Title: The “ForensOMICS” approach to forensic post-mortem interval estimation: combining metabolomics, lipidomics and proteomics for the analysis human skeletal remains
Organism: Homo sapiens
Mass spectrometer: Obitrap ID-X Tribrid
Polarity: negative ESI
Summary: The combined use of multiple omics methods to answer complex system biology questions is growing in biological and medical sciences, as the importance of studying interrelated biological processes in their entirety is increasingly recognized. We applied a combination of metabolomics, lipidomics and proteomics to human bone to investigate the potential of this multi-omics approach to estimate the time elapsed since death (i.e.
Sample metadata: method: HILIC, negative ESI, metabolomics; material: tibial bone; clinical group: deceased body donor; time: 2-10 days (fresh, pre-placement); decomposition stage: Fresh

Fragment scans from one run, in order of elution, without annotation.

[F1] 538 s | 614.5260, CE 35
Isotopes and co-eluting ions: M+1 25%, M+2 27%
- 528.814 (1000),
- 420.248 (948),
- 367.254 (860),
- 535.405 (813),
- 91.043 (791),
- 295.006 (762),
- 322.114 (757),
- 257.079 (724),
- 123.886 (696),
- 95.908 (640)

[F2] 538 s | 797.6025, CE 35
- 619.405 (1000),
- 751.499 (492),
- 751.608 (229),
- 621.289 (183),
- 231.037 (148),
- 168.042 (142),
- 259.316 (134),
- 184.213 (124),
- 140.066 (122),
- 155.204 (106)

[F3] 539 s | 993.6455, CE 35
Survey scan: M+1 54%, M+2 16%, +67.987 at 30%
- 112.985 (1000),
- 797.651 (920),
- 180.972 (198),
- 281.247 (109),
- 168.042 (95),
- 857.671 (70),
- 283.264 (50),
- 168.804 (47),
- 132.881 (33),
- 98.010 (25)

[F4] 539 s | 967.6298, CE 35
- 112.985 (1000),
- 281.247 (873),
- 771.635 (832),
- 255.232 (703),
- 413.062 (232),
- 223.977 (232),
- 298.791 (187),
- 382.056 (180),
- 236.895 (173),
- 123.146 (158)

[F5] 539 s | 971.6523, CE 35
- 281.247 (1000),
- 907.701 (357),
- 130.983 (266),
- 865.623 (241),
- 279.231 (235),
- 925.712 (234),
- 158.977 (232),
- 577.395 (225),
- 767.242 (220),
- 770.373 (186)

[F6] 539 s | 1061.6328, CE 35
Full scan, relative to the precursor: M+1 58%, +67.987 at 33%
- 112.985 (1000),
- 248.960 (378),
- 299.040 (181),
- 462.951 (169),
- 895.945 (166),
- 253.139 (160)

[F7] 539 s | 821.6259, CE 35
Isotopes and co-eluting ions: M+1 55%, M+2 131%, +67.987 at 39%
- 771.635 (1000),
- 168.042 (129),
- 765.236 (21),
- 306.984 (19),
- 97.127 (10)

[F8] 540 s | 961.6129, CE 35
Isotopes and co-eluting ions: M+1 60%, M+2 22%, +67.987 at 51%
- 174.955 (1000),
- 146.960 (633),
- 505.231 (89),
- 311.980 (88),
- 640.015 (82),
- 556.268 (81),
- 813.455 (80),
- 212.020 (78),
- 372.874 (76),
- 245.892 (73)

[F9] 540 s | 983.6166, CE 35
- 797.651 (1000),
- 102.956 (447),
- 568.144 (292),
- 927.391 (257),
- 454.852 (252),
- 979.067 (234),
- 313.678 (226),
- 132.954 (217),
- 177.983 (206),
- 140.040 (163)

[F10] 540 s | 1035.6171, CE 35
- 112.985 (1000),
- 248.959 (390),
- 286.169 (198),
- 195.999 (194),
- 196.916 (186),
- 247.753 (181),
- 147.014 (163),
- 117.012 (139)

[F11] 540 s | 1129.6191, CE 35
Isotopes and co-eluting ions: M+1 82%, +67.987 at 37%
- 112.985 (1000),
- 267.961 (905),
- 563.505 (771),
- 248.958 (742),
- 854.584 (725),
- 812.609 (691),
- 419.496 (681),
- 258.252 (631),
- 309.258 (609),
- 235.857 (571)

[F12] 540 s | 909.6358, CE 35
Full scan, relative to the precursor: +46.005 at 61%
- 96.959 (1000),
- 909.641 (799),
- 183.779 (495),
- 366.027 (447),
- 444.214 (439),
- 450.462 (437),
- 369.951 (428),
- 236.126 (415),
- 415.734 (405),
- 123.993 (380)

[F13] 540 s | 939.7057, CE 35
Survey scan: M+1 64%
- 893.621 (1000),
- 761.419 (373),
- 148.915 (307),
- 691.445 (285),
- 378.758 (282),
- 298.997 (273),
- 185.958 (250),
- 182.081 (232)

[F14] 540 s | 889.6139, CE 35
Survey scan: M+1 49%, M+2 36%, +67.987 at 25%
- 771.635 (1000),
- 102.956 (558),
- 344.223 (187),
- 604.062 (186),
- 167.068 (155),
- 298.849 (151),
- 265.763 (138),
- 127.027 (121),
- 111.046 (119)

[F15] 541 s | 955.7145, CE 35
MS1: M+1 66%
- 909.646 (1000),
- 777.542 (483),
- 819.581 (218),
- 853.075 (76),
- 833.842 (72),
- 428.996 (67),
- 166.020 (60),
- 203.191 (57),
- 98.938 (30)

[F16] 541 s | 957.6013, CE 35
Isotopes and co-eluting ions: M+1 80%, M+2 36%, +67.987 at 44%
- 771.636 (1000),
- 911.648 (970),
- 102.956 (718),
- 578.299 (391),
- 780.869 (382),
- 328.685 (370),
- 255.233 (363),
- 455.525 (362),
- 237.201 (329),
- 290.999 (324)

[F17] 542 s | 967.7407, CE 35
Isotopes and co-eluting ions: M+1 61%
- 112.985 (1000),
- 771.635 (739),
- 255.232 (232),
- 180.972 (217),
- 281.247 (199),
- 209.117 (99),
- 168.042 (68),
- 317.256 (42),
- 375.243 (40),
- 458.022 (38)

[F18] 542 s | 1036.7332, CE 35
- 112.985 (1000),
- 248.961 (284),
- 457.933 (229),
- 257.232 (224),
- 522.179 (222),
- 407.801 (221),
- 483.357 (221),
- 546.826 (218),
- 909.973 (217),
- 627.952 (213)

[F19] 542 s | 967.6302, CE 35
- 112.985 (1000),
- 771.636 (915),
- 281.247 (289),
- 180.972 (248),
- 255.232 (233),
- 168.042 (112),
- 268.752 (73),
- 209.117 (70),
- 393.312 (67),
- 797.110 (65)

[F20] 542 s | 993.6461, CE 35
- 797.651 (1000),
- 281.247 (969),
- 112.985 (884),
- 180.972 (290),
- 719.702 (161),
- 652.546 (156),
- 430.308 (151),
- 209.117 (143),
- 218.800 (125),
- 245.037 (124)

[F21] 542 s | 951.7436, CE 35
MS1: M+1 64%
- 164.926 (1000),
- 823.666 (569),
- 96.959 (468),
- 608.951 (403),
- 527.535 (386),
- 266.270 (377),
- 404.471 (347),
- 158.009 (338),
- 591.979 (331),
- 141.177 (283)

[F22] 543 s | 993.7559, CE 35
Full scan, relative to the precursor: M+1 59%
- 281.247 (1000),
- 112.985 (771),
- 797.651 (619),
- 180.972 (174),
- 155.107 (113),
- 636.706 (98),
- 383.051 (95),
- 474.511 (91),
- 217.028 (85),
- 222.740 (85)

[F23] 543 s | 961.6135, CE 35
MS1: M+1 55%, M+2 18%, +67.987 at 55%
- 174.955 (1000),
- 146.960 (376),
- 613.798 (69),
- 610.611 (56),
- 838.988 (49),
- 214.237 (46),
- 189.008 (46),
- 133.069 (40),
- 123.931 (38),
- 129.961 (36)

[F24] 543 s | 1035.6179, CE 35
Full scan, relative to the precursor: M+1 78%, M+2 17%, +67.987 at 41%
- 112.985 (1000),
- 248.959 (355),
- 637.122 (174),
- 300.681 (172),
- 529.547 (169),
- 139.817 (146),
- 232.106 (138),
- 157.180 (119),
- 115.934 (104)

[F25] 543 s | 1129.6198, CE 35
- 693.016 (1000),
- 803.171 (915),
- 285.081 (898),
- 589.237 (871),
- 328.706 (826),
- 255.120 (819),
- 550.587 (804),
- 112.985 (775),
- 416.321 (772),
- 311.130 (709)

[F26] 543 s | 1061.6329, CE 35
- 112.985 (1000),
- 496.490 (245),
- 695.533 (240),
- 158.024 (230),
- 244.132 (222),
- 197.002 (203),
- 133.069 (176),
- 162.999 (174),
- 112.988 (140),
- 104.932 (138)

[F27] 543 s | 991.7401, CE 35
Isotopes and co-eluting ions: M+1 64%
- 281.247 (1000),
- 935.764 (300),
- 500.609 (291),
- 339.072 (230),
- 254.796 (222),
- 664.551 (214),
- 201.026 (209),
- 167.159 (195),
- 210.973 (193),
- 156.033 (186)

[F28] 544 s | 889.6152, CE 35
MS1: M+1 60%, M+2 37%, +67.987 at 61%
- 771.636 (1000),
- 102.956 (711),
- 460.469 (307),
- 851.955 (290),
- 429.353 (266),
- 710.841 (265),
- 211.819 (260),
- 366.709 (248),
- 224.975 (239),
- 260.072 (227)

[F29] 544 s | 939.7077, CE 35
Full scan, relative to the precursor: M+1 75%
- 893.620 (1000),
- 761.421 (412),
- 880.754 (190),
- 395.679 (177),
- 899.238 (176),
- 495.963 (175),
- 485.038 (169),
- 336.225 (166),
- 250.223 (162),
- 468.861 (156)

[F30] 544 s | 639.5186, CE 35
- 112.985 (1000),
- 507.316 (971),
- 479.511 (960),
- 493.046 (915),
- 301.880 (912),
- 267.211 (889),
- 299.271 (854),
- 107.032 (849),
- 118.961 (832),
- 112.093 (824)

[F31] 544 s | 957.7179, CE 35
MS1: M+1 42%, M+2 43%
- 911.648 (1000),
- 779.541 (603),
- 771.633 (564),
- 102.956 (371),
- 255.232 (293),
- 943.771 (267),
- 891.370 (246),
- 572.232 (238),
- 180.878 (216),
- 265.875 (206)

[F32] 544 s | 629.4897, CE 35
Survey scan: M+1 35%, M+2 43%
- 173.407 (1000),
- 147.308 (529),
- 147.318 (486),
- 147.298 (262),
- 147.327 (234),
- 147.288 (197),
- 583.297 (178),
- 406.961 (173),
- 147.336 (146),
- 77.280 (141)

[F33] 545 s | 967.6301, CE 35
- 112.985 (1000),
- 771.635 (708),
- 281.247 (499),
- 255.232 (338),
- 180.972 (195),
- 724.337 (129),
- 756.435 (125),
- 863.507 (112),
- 358.388 (105),
- 188.805 (101)

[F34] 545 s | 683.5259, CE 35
- 505.318 (1000),
- 637.414 (397),
- 475.272 (26),
- 391.231 (22),
- 281.247 (18),
- 373.223 (17),
- 255.231 (16),
- 505.274 (15),
- 487.307 (12),
- 523.329 (11)

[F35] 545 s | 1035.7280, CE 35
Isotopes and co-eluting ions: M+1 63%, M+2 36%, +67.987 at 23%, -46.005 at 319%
- 112.985 (1000),
- 838.456 (327),
- 1015.125 (316),
- 196.227 (304),
- 464.027 (277),
- 830.698 (273),
- 856.698 (262),
- 834.598 (255),
- 197.020 (211),
- 142.867 (181)

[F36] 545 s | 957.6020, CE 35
- 911.644 (1000),
- 779.544 (406),
- 821.587 (336),
- 821.797 (305),
- 676.471 (304),
- 205.198 (254),
- 220.088 (238),
- 243.007 (232)

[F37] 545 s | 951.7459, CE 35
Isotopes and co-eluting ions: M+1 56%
- 281.247 (1000),
- 255.231 (857),
- 362.113 (844),
- 493.294 (733),
- 266.950 (677),
- 327.192 (657),
- 182.970 (637),
- 244.933 (637),
- 163.134 (562),
- 96.959 (540)

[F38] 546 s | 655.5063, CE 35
- 388.097 (1000),
- 142.868 (948),
- 326.279 (937),
- 238.908 (904),
- 270.294 (839)

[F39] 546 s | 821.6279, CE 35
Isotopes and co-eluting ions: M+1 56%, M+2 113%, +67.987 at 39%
- 771.635 (1000),
- 168.042 (123),
- 444.916 (38),
- 367.728 (38),
- 387.468 (36),
- 489.811 (35),
- 224.870 (34),
- 382.890 (34),
- 198.168 (34),
- 207.115 (32)

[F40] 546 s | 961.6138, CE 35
- 174.955 (1000),
- 146.960 (673),
- 767.778 (280),
- 819.197 (257),
- 261.963 (201),
- 168.797 (189),
- 134.168 (178),
- 106.136 (155),
- 98.067 (116)

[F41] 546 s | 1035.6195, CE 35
- 112.985 (1000),
- 808.543 (452),
- 1005.429 (437),
- 929.733 (436),
- 812.116 (412),
- 372.036 (399),
- 326.389 (362),
- 244.111 (358),
- 148.994 (335),
- 322.909 (333)

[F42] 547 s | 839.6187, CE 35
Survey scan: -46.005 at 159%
- 793.646 (1000),
- 714.059 (429),
- 384.069 (328),
- 360.726 (312),
- 372.411 (297),
- 451.235 (293),
- 625.562 (290),
- 784.917 (285),
- 307.271 (283),
- 335.777 (276)

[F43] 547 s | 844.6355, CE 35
- 785.648 (1000),
- 225.159 (491),
- 389.008 (467),
- 427.904 (459),
- 241.071 (434),
- 355.874 (421),
- 310.318 (413),
- 503.361 (383),
- 128.935 (369),
- 185.171 (358)

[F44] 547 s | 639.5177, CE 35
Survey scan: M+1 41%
- 359.278 (1000),
- 580.683 (964),
- 507.315 (838),
- 290.822 (793),
- 224.036 (778),
- 539.190 (776),
- 125.062 (751),
- 341.653 (739),
- 210.083 (727),
- 395.070 (716)

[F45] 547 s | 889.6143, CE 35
- 448.089 (1000),
- 809.434 (858),
- 220.150 (766),
- 153.081 (705),
- 137.169 (643),
- 125.943 (621),
- 160.203 (584),
- 112.965 (551),
- 106.133 (485)

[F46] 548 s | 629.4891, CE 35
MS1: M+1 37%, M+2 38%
- 394.471 (1000),
- 161.055 (896),
- 94.915 (818),
- 125.857 (799),
- 124.903 (783)

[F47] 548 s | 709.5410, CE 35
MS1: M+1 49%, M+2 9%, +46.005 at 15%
- 281.249 (1000),
- 112.985 (428),
- 394.802 (277),
- 263.989 (259),
- 229.067 (233),
- 161.203 (221),
- 137.924 (209)

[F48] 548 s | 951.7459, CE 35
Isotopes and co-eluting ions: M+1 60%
- 281.247 (1000),
- 255.231 (688),
- 624.255 (484),
- 533.725 (451),
- 376.246 (450),
- 837.319 (426),
- 479.950 (414),
- 372.292 (410),
- 583.707 (409),
- 271.152 (399)

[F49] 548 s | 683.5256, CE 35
- 505.318 (1000),
- 637.414 (552),
- 475.271 (37),
- 391.231 (31),
- 281.247 (14),
- 251.021 (13),
- 523.329 (12),
- 484.880 (11),
- 505.272 (10)

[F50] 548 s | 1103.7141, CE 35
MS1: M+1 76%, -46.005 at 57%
- 1057.871 (1000),
- 425.311 (935),
- 793.428 (919),
- 462.977 (842),
- 140.918 (580),
- 126.934 (546),
- 143.917 (540),
- 104.128 (442)

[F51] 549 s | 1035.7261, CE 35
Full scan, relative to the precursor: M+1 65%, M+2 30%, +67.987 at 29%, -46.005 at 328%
- 112.985 (1000),
- 306.379 (748),
- 437.959 (707),
- 746.456 (656),
- 271.803 (647),
- 908.856 (644),
- 228.810 (611),
- 175.013 (592),
- 268.102 (569),
- 132.127 (520)

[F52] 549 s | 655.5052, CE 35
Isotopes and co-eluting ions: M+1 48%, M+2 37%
- 269.171 (1000),
- 316.033 (972),
- 293.253 (961),
- 167.149 (939),
- 167.131 (896),
- 522.525 (859),
- 484.575 (858),
- 458.448 (854),
- 178.045 (848),
- 207.878 (803)

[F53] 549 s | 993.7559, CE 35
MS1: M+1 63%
- 281.247 (1000),
- 112.985 (309),
- 947.720 (271),
- 797.651 (186),
- 180.971 (98),
- 283.262 (94),
- 867.553 (92),
- 647.481 (90),
- 524.588 (79),
- 565.108 (79)

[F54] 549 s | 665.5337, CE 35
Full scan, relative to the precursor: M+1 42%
- 655.798 (1000),
- 282.042 (994),
- 146.130 (970),
- 309.091 (932),
- 430.446 (917),
- 249.963 (888),
- 609.425 (881),
- 448.886 (857)

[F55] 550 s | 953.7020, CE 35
- 679.018 (1000),
- 501.658 (944),
- 294.060 (818),
- 260.291 (808),
- 429.158 (790),
- 227.235 (777),
- 220.966 (738),
- 191.872 (684),
- 122.142 (626),
- 123.901 (619)

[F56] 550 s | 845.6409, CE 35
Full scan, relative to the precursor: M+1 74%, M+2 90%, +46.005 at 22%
- 785.651 (1000),
- 845.645 (667),
- 799.509 (394),
- 518.538 (308),
- 819.745 (283),
- 286.288 (282),
- 525.824 (281),
- 433.450 (267),
- 286.698 (241),
- 223.809 (236)

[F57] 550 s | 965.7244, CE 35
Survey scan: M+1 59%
- 281.247 (1000),
- 255.231 (928),
- 345.952 (211),
- 403.445 (193),
- 227.128 (177),
- 243.986 (172),
- 190.075 (163),
- 287.251 (158),
- 135.868 (125)

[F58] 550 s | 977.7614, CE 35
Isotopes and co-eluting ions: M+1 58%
- 281.247 (1000),
- 579.435 (320),
- 820.032 (281),
- 177.189 (263),
- 495.966 (262),
- 496.954 (249),
- 524.905 (230),
- 151.939 (221),
- 123.957 (215),
- 145.176 (201)

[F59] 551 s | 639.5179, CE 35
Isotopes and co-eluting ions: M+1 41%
- 123.872 (1000),
- 556.728 (777),
- 85.062 (732),
- 378.899 (708),
- 125.139 (682),
- 600.493 (673),
- 141.187 (667),
- 83.079 (640)

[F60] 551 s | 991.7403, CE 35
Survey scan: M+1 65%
- 281.247 (1000),
- 837.518 (109),
- 699.072 (103),
- 176.187 (96),
- 248.986 (94),
- 247.192 (86),
- 112.985 (71),
- 107.014 (57)

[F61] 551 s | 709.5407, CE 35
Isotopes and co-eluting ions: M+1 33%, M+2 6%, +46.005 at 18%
- 281.249 (1000),
- 112.986 (645),
- 106.881 (274),
- 295.858 (273),
- 237.811 (272),
- 500.739 (271),
- 291.239 (264),
- 682.290 (264),
- 287.199 (231)

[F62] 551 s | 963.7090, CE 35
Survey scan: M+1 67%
- 281.247 (1000),
- 255.232 (950),
- 841.653 (512),
- 795.558 (265),
- 151.075 (215),
- 899.693 (171),
- 534.655 (143),
- 346.177 (134),
- 222.794 (131),
- 167.023 (121)

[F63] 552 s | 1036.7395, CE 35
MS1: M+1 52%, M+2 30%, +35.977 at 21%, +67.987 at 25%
- 990.741 (1000),
- 112.985 (251),
- 531.730 (128),
- 305.766 (127),
- 428.077 (125),
- 285.226 (108),
- 108.029 (82),
- 120.024 (77),
- 101.971 (60)

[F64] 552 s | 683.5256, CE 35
- 505.318 (1000),
- 637.414 (462),
- 475.271 (36),
- 505.273 (16),
- 487.307 (16),
- 523.328 (16),
- 391.232 (15),
- 112.948 (11),
- 217.123 (11),
- 276.324 (11)

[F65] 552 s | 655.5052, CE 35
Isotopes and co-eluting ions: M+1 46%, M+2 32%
- 123.844 (1000),
- 217.802 (775),
- 459.377 (770),
- 119.149 (757),
- 478.421 (718),
- 340.671 (694),
- 111.098 (679),
- 320.121 (652),
- 81.057 (639),
- 496.884 (619)

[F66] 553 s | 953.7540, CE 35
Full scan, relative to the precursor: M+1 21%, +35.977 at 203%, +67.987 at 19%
- 339.867 (1000),
- 282.306 (905),
- 227.931 (793),
- 243.154 (751),
- 227.795 (744),
- 180.990 (742),
- 116.989 (600),
- 99.876 (491)

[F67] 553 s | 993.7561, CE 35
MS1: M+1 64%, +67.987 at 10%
- 281.247 (1000),
- 112.985 (151),
- 652.375 (125),
- 282.250 (124),
- 905.645 (110),
- 766.666 (98),
- 106.131 (88),
- 212.914 (87),
- 220.195 (85),
- 130.154 (77)

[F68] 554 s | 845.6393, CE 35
- 785.650 (1000),
- 168.042 (134),
- 624.008 (24),
- 834.736 (23),
- 488.719 (22),
- 632.114 (20),
- 333.386 (20),
- 392.205 (19),
- 186.865 (19),
- 468.801 (19)

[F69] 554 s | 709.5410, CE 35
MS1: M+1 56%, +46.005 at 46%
- 112.985 (1000),
- 281.249 (512),
- 475.189 (485),
- 387.097 (428),
- 164.928 (420)

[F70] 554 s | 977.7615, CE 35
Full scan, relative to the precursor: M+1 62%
- 281.247 (1000),
- 967.126 (386),
- 680.906 (382),
- 359.056 (374),
- 256.216 (372),
- 802.249 (361),
- 158.823 (352),
- 408.181 (333),
- 956.172 (327),
- 543.027 (322)

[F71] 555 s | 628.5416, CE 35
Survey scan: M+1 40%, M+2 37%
- 611.065 (1000),
- 477.758 (912),
- 432.910 (902),
- 608.064 (877),
- 557.491 (839),
- 580.709 (822),
- 182.144 (781),
- 106.048 (779),
- 396.948 (770),
- 141.900 (756)

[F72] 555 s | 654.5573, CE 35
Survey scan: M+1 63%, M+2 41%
- 654.556 (1000),
- 153.028 (442),
- 143.943 (425),
- 509.759 (410),
- 524.138 (408),
- 501.067 (386),
- 80.904 (383),
- 261.107 (362),
- 141.091 (358)

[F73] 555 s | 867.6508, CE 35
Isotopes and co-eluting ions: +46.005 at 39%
- 821.582 (1000),
- 780.169 (161),
- 420.374 (151),
- 733.117 (143),
- 123.880 (86)

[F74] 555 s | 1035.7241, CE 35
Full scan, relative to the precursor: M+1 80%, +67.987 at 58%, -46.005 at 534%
- 990.745 (1000),
- 853.496 (606),
- 1011.633 (597),
- 871.341 (527),
- 457.679 (506),
- 112.985 (482),
- 120.834 (433),
- 127.101 (354)

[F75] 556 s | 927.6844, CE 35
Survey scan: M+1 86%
- 799.665 (1000),
- 112.985 (553),
- 575.950 (340),
- 524.777 (321),
- 341.865 (316),
- 152.962 (315),
- 133.891 (298),
- 249.759 (292),
- 178.085 (288),
- 155.998 (253)

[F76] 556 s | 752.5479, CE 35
- 158.974 (1000),
- 100.933 (537),
- 115.920 (306),
- 706.497 (235),
- 112.985 (117),
- 351.302 (104),
- 621.424 (88),
- 386.451 (85),
- 255.931 (78),
- 111.053 (58)

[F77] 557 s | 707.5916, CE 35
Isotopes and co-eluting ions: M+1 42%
- 112.986 (1000),
- 478.482 (161),
- 441.862 (133),
- 370.400 (115),
- 259.228 (105)

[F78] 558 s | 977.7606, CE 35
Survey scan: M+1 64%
- 281.247 (1000),
- 807.198 (417),
- 187.237 (367),
- 616.718 (341),
- 245.905 (338),
- 177.965 (329),
- 327.037 (321),
- 167.171 (301),
- 500.301 (300),
- 154.081 (256)

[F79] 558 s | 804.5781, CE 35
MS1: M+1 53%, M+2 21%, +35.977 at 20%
- 158.974 (1000),
- 100.933 (891),
- 115.920 (562),
- 211.063 (145),
- 626.509 (81),
- 181.971 (58),
- 517.153 (58),
- 376.787 (57),
- 236.776 (56),
- 116.928 (42)

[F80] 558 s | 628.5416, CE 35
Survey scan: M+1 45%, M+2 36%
- 628.544 (1000),
- 609.236 (505),
- 226.244 (498),
- 156.905 (454),
- 138.102 (427),
- 141.828 (419),
- 485.820 (373)

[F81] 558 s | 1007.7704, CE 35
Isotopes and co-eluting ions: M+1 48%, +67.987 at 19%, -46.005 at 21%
- 281.247 (1000),
- 391.422 (430),
- 808.157 (425),
- 574.062 (418),
- 112.985 (411),
- 486.740 (409),
- 375.943 (405),
- 419.869 (390),
- 128.003 (312),
- 123.154 (309)

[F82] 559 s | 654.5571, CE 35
- 123.988 (1000),
- 262.124 (917),
- 567.071 (848),
- 104.093 (801),
- 200.204 (775)

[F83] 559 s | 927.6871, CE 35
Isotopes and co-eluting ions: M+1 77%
- 440.822 (1000),
- 500.743 (878),
- 309.784 (842),
- 319.823 (820),
- 302.677 (805),
- 345.822 (754),
- 363.748 (747),
- 102.985 (572),
- 109.969 (480),
- 97.022 (468)

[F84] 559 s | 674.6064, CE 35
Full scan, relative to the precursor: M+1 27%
- 635.979 (1000),
- 524.686 (939),
- 212.187 (895),
- 215.971 (874),
- 422.977 (866),
- 520.402 (856),
- 468.280 (842),
- 106.045 (835),
- 249.186 (835),
- 423.716 (830)

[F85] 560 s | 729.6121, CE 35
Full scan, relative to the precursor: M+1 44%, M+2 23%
- 644.599 (1000),
- 84.009 (797),
- 602.793 (394),
- 338.938 (393),
- 162.089 (389),
- 300.739 (382),
- 261.066 (359),
- 112.133 (327)

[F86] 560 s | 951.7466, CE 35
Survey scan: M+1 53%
- 801.309 (1000),
- 635.636 (939),
- 176.011 (918),
- 442.977 (899),
- 403.115 (843),
- 194.963 (837),
- 229.240 (764),
- 261.790 (738),
- 123.924 (719)

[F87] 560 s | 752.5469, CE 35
- 158.974 (1000),
- 100.933 (670),
- 706.497 (582),
- 115.920 (476),
- 112.985 (248),
- 334.135 (191),
- 309.045 (185),
- 273.761 (168),
- 365.355 (161),
- 239.786 (155)

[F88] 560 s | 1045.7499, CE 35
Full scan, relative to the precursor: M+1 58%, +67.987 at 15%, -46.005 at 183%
- 1040.616 (1000),
- 372.441 (923),
- 752.351 (871),
- 376.271 (854),
- 351.056 (842),
- 346.337 (841),
- 540.712 (826),
- 149.871 (728),
- 138.900 (700),
- 135.989 (600)

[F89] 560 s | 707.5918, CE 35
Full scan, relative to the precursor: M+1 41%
- 112.985 (1000),
- 624.979 (558),
- 453.066 (500),
- 225.792 (449)

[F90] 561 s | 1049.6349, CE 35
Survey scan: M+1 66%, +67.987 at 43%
- 112.985 (1000),
- 778.278 (363),
- 248.959 (312),
- 840.793 (305),
- 719.681 (296),
- 987.666 (285),
- 431.785 (277),
- 152.827 (227)

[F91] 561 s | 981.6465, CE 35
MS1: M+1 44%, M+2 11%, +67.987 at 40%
- 112.985 (1000),
- 785.652 (834),
- 281.247 (271),
- 935.673 (260),
- 180.972 (218),
- 376.163 (198),
- 347.745 (195),
- 503.221 (190),
- 203.160 (158),
- 379.919 (157)

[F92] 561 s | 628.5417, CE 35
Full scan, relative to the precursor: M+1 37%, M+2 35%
- 206.885 (1000),
- 581.089 (984),
- 315.123 (967),
- 300.060 (867),
- 430.074 (853),
- 282.717 (837),
- 87.981 (764)

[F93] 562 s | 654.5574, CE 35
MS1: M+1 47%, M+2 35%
- 654.559 (1000),
- 106.100 (271),
- 616.904 (250),
- 443.914 (199),
- 379.157 (193),
- 198.164 (192),
- 455.704 (186)

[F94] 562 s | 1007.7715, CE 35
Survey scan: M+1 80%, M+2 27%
- 281.247 (1000),
- 943.783 (924),
- 501.754 (554),
- 592.263 (542),
- 538.263 (534),
- 836.516 (529),
- 929.393 (524),
- 851.679 (515),
- 413.774 (503),
- 527.465 (475)

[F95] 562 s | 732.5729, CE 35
- 687.575 (1000),
- 627.517 (823),
- 112.985 (566),
- 687.433 (525),
- 648.210 (188),
- 308.150 (166),
- 273.753 (163),
- 202.976 (142),
- 153.093 (140),
- 142.940 (125)

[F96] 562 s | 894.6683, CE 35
- 515.092 (1000),
- 302.973 (936),
- 890.928 (912),
- 238.093 (880),
- 195.034 (802),
- 157.152 (756),
- 122.963 (685),
- 123.886 (625)

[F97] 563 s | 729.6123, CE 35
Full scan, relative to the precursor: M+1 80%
- 84.009 (1000),
- 644.603 (988),
- 599.883 (975),
- 244.931 (875),
- 208.812 (871),
- 352.123 (851),
- 91.991 (797),
- 180.171 (789),
- 106.018 (749)

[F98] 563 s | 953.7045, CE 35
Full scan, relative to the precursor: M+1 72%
- 908.643 (1000),
- 776.547 (219),
- 228.935 (46),
- 739.615 (46),
- 474.827 (45),
- 897.003 (44),
- 514.382 (44),
- 638.381 (43),
- 410.232 (36),
- 198.147 (34)

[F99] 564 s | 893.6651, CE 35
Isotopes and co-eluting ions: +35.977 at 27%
- 832.450 (1000),
- 512.356 (939),
- 572.736 (936),
- 197.933 (864),
- 153.874 (675),
- 156.155 (666),
- 126.039 (630),
- 99.103 (491)

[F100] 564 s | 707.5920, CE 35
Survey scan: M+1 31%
- 374.881 (1000),
- 216.886 (853),
- 666.922 (844),
- 503.556 (783),
- 149.809 (767)
